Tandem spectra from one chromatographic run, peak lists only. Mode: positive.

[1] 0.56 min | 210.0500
84.9609 481
85.0292 120
87.0449 83
91.0554 90
93.0708 91
105.0709 126
107.0867 90
110.0613 90
116.9879 87
121.0300 88
123.9611 85
137.0609 84
138.0554 83
139.0405 164
146.9984 95
149.0618 102
151.0413 487
154.0514 152
158.9981 108
161.0307 116
164.0725 157
166.0522 320
167.0726 119
177.0095 109
182.0473 97
186.9673 159
186.9948 470
189.0093 131
192.0679 157
192.1053 992
193.9322 160
194.0471 235
200.9213 123
205.0035 197
207.0203 117
210.0512 999

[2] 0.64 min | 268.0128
88.9910 84
107.0028 37
116.9662 174
129.9870 37
130.9819 489
136.0619 62
140.9876 44
143.0033 39
155.0016 387
157.0175 64
158.9968 115
161.0125 55
168.9830 99
173.0123 754
174.0157 58
175.0281 185
182.9966 152
186.9915 472
191.0228 133
193.0410 35
196.9925 169
201.0070 408
205.0022 281
219.0178 638
220.0220 56
224.9869 50
226.0590 37
226.9898 94
230.9811 52
237.0278 179
244.9968 743
246.0004 79
248.9922 57
250.9666 122
263.0072 999
264.0106 97

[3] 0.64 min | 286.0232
88.9919 27
116.9673 21
130.9819 65
140.9860 34
143.0034 20
155.0015 181
157.0193 33
158.9987 44
161.0126 34
168.9809 53
173.0121 324
175.0279 90
182.9965 87
186.9914 227
191.0230 39
196.9926 36
201.0071 248
202.0135 18
205.0018 125
208.9747 23
219.0177 417
220.0245 26
224.9907 19
226.9857 84
230.9809 34
237.0281 126
244.9732 35
244.9967 683
246.0002 74
248.9914 34
250.9666 32
263.0071 999
264.0107 110
268.0164 24
268.9797 15
281.0175 46

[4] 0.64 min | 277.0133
90.9485 62
97.0087 47
122.9753 100
139.0045 55
140.9859 361
150.9708 51
153.0184 179
158.9966 999
161.0148 39
168.9832 117
177.0069 252
182.0124 120
186.9915 919
187.9976 53
201.0007 55
201.9590 45
205.0020 658
206.0088 62
207.0266 42
210.0106 135
212.9707 181
215.9746 41
226.9796 36
228.0216 59
230.9604 51
230.9813 946
231.9876 53
233.0235 318
235.1730 44
244.9916 164
248.9919 347
254.0016 79
259.0068 62
263.0021 62
272.0123 49
277.0129 160

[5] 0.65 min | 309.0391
88.9919 29
116.9661 35
130.9819 122
140.9875 20
155.0016 125
157.0172 39
158.9986 30
161.0142 19
168.9810 40
173.0123 250
175.0278 76
182.9965 55
186.9914 171
191.0234 43
196.9921 56
201.0069 200
205.0022 81
219.0177 353
220.0241 31
224.9877 41
226.9857 62
230.9851 22
237.0282 104
244.9733 30
244.9968 667
245.9996 52
248.9923 34
250.9669 61
262.9683 28
263.0072 999
264.0104 102
265.0133 19
268.0174 22
268.9769 36
281.0173 38
286.0266 23

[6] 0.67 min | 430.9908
90.9477 330
104.9634 539
122.9739 264
132.9581 215
144.9600 142
150.9710 104
155.0016 134
156.9604 112
158.9763 128
170.9740 483
171.9834 105
172.9898 619
173.0119 183
175.0279 153
184.9534 230
186.9912 164
187.0080 166
188.9847 203
198.9686 195
199.0082 120
201.0068 400
202.9665 209
213.0241 98
216.9794 874
219.0178 691
234.9935 95
237.0320 101
238.9998 143
242.9579 186
244.9967 593
263.0073 999
266.9952 277
278.9622 118
296.9732 121
310.9852 182
415.0262 112

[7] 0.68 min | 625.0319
96.9573 339
114.9686 49
190.9627 362
197.0117 68
208.9734 666
222.9889 774
223.9948 51
234.9558 205
240.9995 803
242.0078 35
248.9681 383
252.9653 65
255.0173 37
255.8328 34
266.9785 999
274.9810 37
284.9889 811
299.0462 46
300.8498 35
316.9970 47
335.0085 74
349.0260 55
353.0077 43
360.9884 123
365.0222 131
367.0339 40
378.9960 80
393.0175 144
403.2893 43
404.9818 36
418.9944 67
422.9918 38
437.0003 622
438.0114 80
455.0154 168
562.9365 37

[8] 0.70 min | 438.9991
79.0695 19
80.9458 26
116.9595 24
116.9673 136
119.0427 21
130.9835 425
139.0043 38
144.0026 29
144.9975 999
145.9979 65
157.0157 24
196.9955 185
203.0442 25
211.0107 130
220.9938 166
224.9890 39
233.0045 25
239.0045 166
240.0067 29
250.9661 252
251.9709 30
264.9819 663
265.9882 143
266.9821 43
268.9768 193
269.9818 28
282.0012 25
282.9925 627
283.9998 44
354.9060 21
374.9593 23

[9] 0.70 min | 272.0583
84.9605 79
140.9857 110
153.0564 77
154.0626 235
155.0035 59
155.0181 58
157.0321 142
158.9966 294
173.0124 151
177.0092 99
182.9982 44
183.0138 80
185.0267 999
186.0299 110
186.9915 407
201.0078 100
205.0016 241
207.0271 89
208.0425 193
210.0077 105
210.0613 64
211.0434 149
219.0174 146
226.0572 68
230.9813 147
232.9284 138
233.0034 119
244.9964 171
248.9916 157
250.9384 110
254.0011 73
254.0523 85
255.0359 145
263.0066 224
267.0030 43
272.0587 110

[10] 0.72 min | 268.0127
80.9457 32
84.9605 87
88.9920 69
116.9661 137
129.9868 32
130.9819 436
136.0627 38
155.0016 352
157.0191 80
158.9987 122
161.0138 34
168.9826 105
173.0122 671
174.0173 33
175.0278 179
182.9990 107
186.9913 469
191.0251 100
196.9924 139
201.0070 427
205.0021 237
219.0177 699
220.0235 69
224.9891 37
226.9901 107
228.9153 34
230.9845 35
237.0282 203
244.8895 33
244.9744 48
244.9966 775
246.0034 66
248.9943 55
250.9667 145
263.0071 999
264.0150 85

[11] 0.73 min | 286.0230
84.9603 13
88.9914 23
116.0032 15
116.9672 20
130.9830 49
155.0036 137
157.0185 21
158.9980 40
168.9832 65
173.0123 306
175.0276 86
182.9990 75
186.9913 196
187.8306 12
191.0249 27
196.9944 26
201.0068 216
202.0121 14
205.0050 76
219.0178 371
226.9886 23
235.2504 13
237.0315 95
244.9740 29
244.9968 690
246.0035 52
248.9953 25
250.9708 13
262.9817 49
263.0070 999
264.0105 101
268.0149 16
281.0191 25
286.0253 23

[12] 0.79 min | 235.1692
84.9606 197
88.0221 41
90.9777 51
92.0695 36
100.9311 39
131.9747 40
147.0454 144
149.0612 75
150.0561 46
164.0185 156
166.0518 50
169.9342 71
172.9549 80
177.0546 367
178.0528 70
179.1093 235
183.9147 149
196.0633 205
201.9259 153
203.9398 73
213.9229 653
219.9374 39
230.9601 81
231.9346 65
235.1693 999

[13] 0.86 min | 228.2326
81.0707 20
84.9606 20
86.0976 80
105.9364 17
109.1021 19
116.0722 153
116.8759 14
128.9522 33
135.9468 20
146.9628 30
163.9427 130
166.0520 30
170.0842 89
181.9542 119
200.9218 85
218.9322 53
220.8868 16
228.2363 999

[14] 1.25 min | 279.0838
79.9729 104
80.9484 150
81.0707 127
82.9462 148
84.9607 745
90.9772 119
109.0822 134
149.0253 750
200.9194 910
218.9325 564
219.0590 253
228.9135 999
237.9104 200
246.9274 204
256.9112 633
267.2779 140
274.9224 517

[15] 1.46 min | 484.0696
102.0920 59
106.9172 32
150.1782 34
158.0149 59
201.0205 175
211.0414 74
219.0293 275
222.0577 52
224.7422 34
240.0688 59
255.0325 180
268.0627 68
286.0736 48
312.0496 999
313.0565 57
330.0607 252

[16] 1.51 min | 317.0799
84.9603 24
116.1078 27
123.1174 83
130.0509 49
133.8332 22
139.0401 36
143.0178 99
160.1795 21
171.0111 999
172.0168 134
179.0182 49
197.0284 51
216.1228 179
217.1299 24
267.8854 31
285.8960 31

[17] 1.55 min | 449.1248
84.0455 77
129.0674 108
130.0515 90
131.0547 19
139.0401 30
140.0437 19
145.0133 27
153.0189 19
171.0112 484
172.0142 251
173.0093 999
174.0127 119
179.0179 39
180.0215 37
181.0148 149
182.0176 29
197.0285 32
198.0318 22
199.0255 138
200.0273 25
214.1242 21
216.2317 18
227.0198 20
287.0589 84
293.2299 19
301.0633 28
302.0552 93
303.0575 24
309.6870 22
319.0841 91
373.0988 115
374.0992 35

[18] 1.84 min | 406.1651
76.0224 79
80.0897 54
81.0705 69
84.0452 113
98.0972 77
116.0175 76
130.0517 66
144.0127 82
156.0863 314
156.1034 98
162.0243 289
174.0969 128
209.1222 67
212.8426 62
259.1111 999
260.1185 134
288.9302 63
396.8371 65

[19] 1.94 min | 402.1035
87.0448 13
89.0604 27
103.0402 40
117.0349 28
133.0875 25
145.0284 298
146.0338 33
147.0450 13
150.0549 70
166.9837 25
177.0334 34
177.0548 999
178.0528 539
179.0566 40
196.0606 165
243.0013 14
272.0054 21
282.0378 12
300.0030 15
382.0713 58

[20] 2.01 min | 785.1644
84.9598 214
176.0321 299
185.0422 999
194.0157 116
212.0266 156
224.0232 165
226.0389 149
228.0218 208
240.0180 516
252.0181 231
254.0338 566
258.0282 393
259.0446 115
262.0023 350
268.0172 115
270.0285 525
272.0443 374
277.9966 235
280.0126 508
282.0282 418
288.0391 118
292.0122 137
294.0281 850
296.0076 111
310.0240 115
312.0385 535
370.0443 113
387.0497 238
405.0624 108
412.0898 217
417.0687 135
427.0463 150
429.0600 371
485.0509 559
486.0523 135
503.0621 167

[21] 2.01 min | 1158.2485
84.9599 253
194.0130 148
224.0234 158
226.0392 148
228.0185 194
240.0179 592
252.0184 280
254.0338 611
258.0287 457
262.0021 441
268.0126 203
270.0282 667
272.0440 447
277.9975 231
280.0127 725
282.0285 460
288.0381 171
292.0133 179
294.0282 999
296.0069 178
298.0234 156
310.0225 149
312.0385 755
369.0392 159
387.0502 318
405.0602 139
411.0509 194
417.0629 149
427.0453 192
429.0608 600
430.0635 195
485.0507 716
486.0542 166
503.0620 199
605.0923 533
606.0975 170

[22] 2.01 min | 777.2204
85.0286 16
95.0492 26
110.0601 47
122.0602 26
123.0440 44
125.0597 16
136.0393 12
137.0472 51
138.0552 41
151.0266 12
152.0710 11
153.0544 52
164.0345 19
165.0422 10
166.0500 890
167.0535 83
168.0661 16
179.0575 18
181.0370 127
182.0411 11
194.0449 999
195.0485 102
196.0606 580
197.0640 63
212.0555 360
213.0592 37
224.0556 927
225.0594 124
242.0659 205
243.0692 26
447.3476 20

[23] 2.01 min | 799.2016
96.0180 11
113.0208 12
141.0525 13
157.0472 14
166.0505 15
169.0473 29
185.0422 827
186.0458 60
190.0470 18
191.0554 144
192.0590 11
203.0526 173
204.0565 13
209.9851 30
217.0347 13
218.0426 28
219.0492 12
231.0477 473
232.0512 40
234.9897 16
239.9959 17
246.0372 34
249.9792 16
266.9823 28
267.9896 12
291.9897 16
396.0902 139
397.0926 26
409.0977 31
426.1010 999
427.0223 17
427.1044 206
428.1068 30
477.0718 12
494.0230 11
495.0830 17

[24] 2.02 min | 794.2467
85.0286 40
97.0286 16
123.0442 14
125.0598 10
127.0392 12
137.0474 35
138.0555 11
145.0497 11
153.0546 46
164.0343 20
166.0500 195
167.0535 15
168.0658 17
179.0572 10
181.0370 112
194.0449 198
195.0489 24
196.0606 634
197.0639 66
212.0555 107
213.0598 11
224.0556 999
225.0594 130
242.0661 502
243.0692 61
447.3466 26

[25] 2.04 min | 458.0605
84.9599 121
98.9755 158
110.9769 46
116.9859 95
128.9859 82
134.9981 50
144.9828 75
146.9985 48
158.9970 87
162.9915 150
177.0077 64
219.0181 115
226.0389 117
236.0275 51
237.0287 121
247.0166 51
252.0178 116
254.0337 999
255.0371 123
258.0332 47
265.0231 66
270.0283 568
271.0365 56
272.0441 779
273.0470 85
276.0217 59
282.0284 128
288.0391 162
292.0121 159
294.0281 894
295.0312 157
310.0225 183
312.0384 778
313.0414 127
328.0342 70
352.0338 65

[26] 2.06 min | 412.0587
84.0804 99
98.9765 189
176.0336 256
178.0516 283
185.0423 999
226.0415 131
252.0202 225
254.0383 465
270.0328 485
272.0470 233
294.0313 247
301.1447 260
312.0418 210

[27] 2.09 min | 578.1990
130.0665 28
138.0560 20
140.0722 65
145.0774 29
150.0559 21
157.0762 269
158.0821 23
177.0565 19
199.2537 13
203.0816 999
204.0885 133
214.0745 65
255.1154 15
325.1181 117
326.1262 20
342.1453 231
343.1535 54
535.6231 16
578.2062 21

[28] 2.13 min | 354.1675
84.9602 106
105.0286 44
105.0347 277
112.0394 706
116.9673 67
130.9831 95
136.0403 54
144.0668 86
147.0458 71
161.0224 80
163.0388 542
165.0437 54
166.0523 252
178.0520 110
179.0723 92
189.9994 84
194.0475 82
208.9960 54
230.1422 182
233.9908 245
236.0037 999
238.0233 207
247.0107 108
247.9789 97
248.0030 754
250.0055 63
264.0027 347
268.0168 269
273.9713 90
286.0264 166
290.0003 76
291.0000 57
291.9937 588
308.9037 76
315.0005 53
333.0191 335

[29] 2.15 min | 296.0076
84.9599 999
95.0496 11
102.9703 213
120.9809 82
158.9298 44
176.9409 44
186.9254 17
194.9516 10
198.0361 16
200.0301 198
201.0405 44
204.9366 63
214.9204 37
215.0238 12
217.0354 15
218.0438 13
222.9480 31
222.9937 11
232.9284 240
240.0219 33
241.0060 48
246.0347 76
250.9391 159
254.0281 38
255.9945 19
256.0197 452
257.0264 15
258.0326 33
268.0165 27
274.0303 95
277.9969 98
279.0040 12
296.0076 225

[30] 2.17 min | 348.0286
84.9604 47
95.0500 81
113.9644 39
123.0453 39
136.0404 40
151.9813 128
162.0096 88
164.0368 102
169.9917 42
181.9899 457
200.0032 99
202.0037 33
209.9850 999
210.9905 91
212.0022 139
212.9878 124
221.9850 218
225.9817 62
230.9971 44
237.9798 256
239.9961 494
241.0015 31
243.9771 42
250.0052 42
255.9901 474
256.9949 52
265.9744 364
266.9820 36
268.0180 95
274.0029 67
283.9893 85
285.9901 117
307.0006 252
309.0075 30
325.0178 95
327.0203 39

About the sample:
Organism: Zea mays with Bacillus subtilis
MS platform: Q-Exactive
Preparation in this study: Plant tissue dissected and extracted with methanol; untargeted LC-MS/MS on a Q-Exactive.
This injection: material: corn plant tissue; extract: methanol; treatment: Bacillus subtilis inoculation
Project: Corn-Bacillus Interaction V
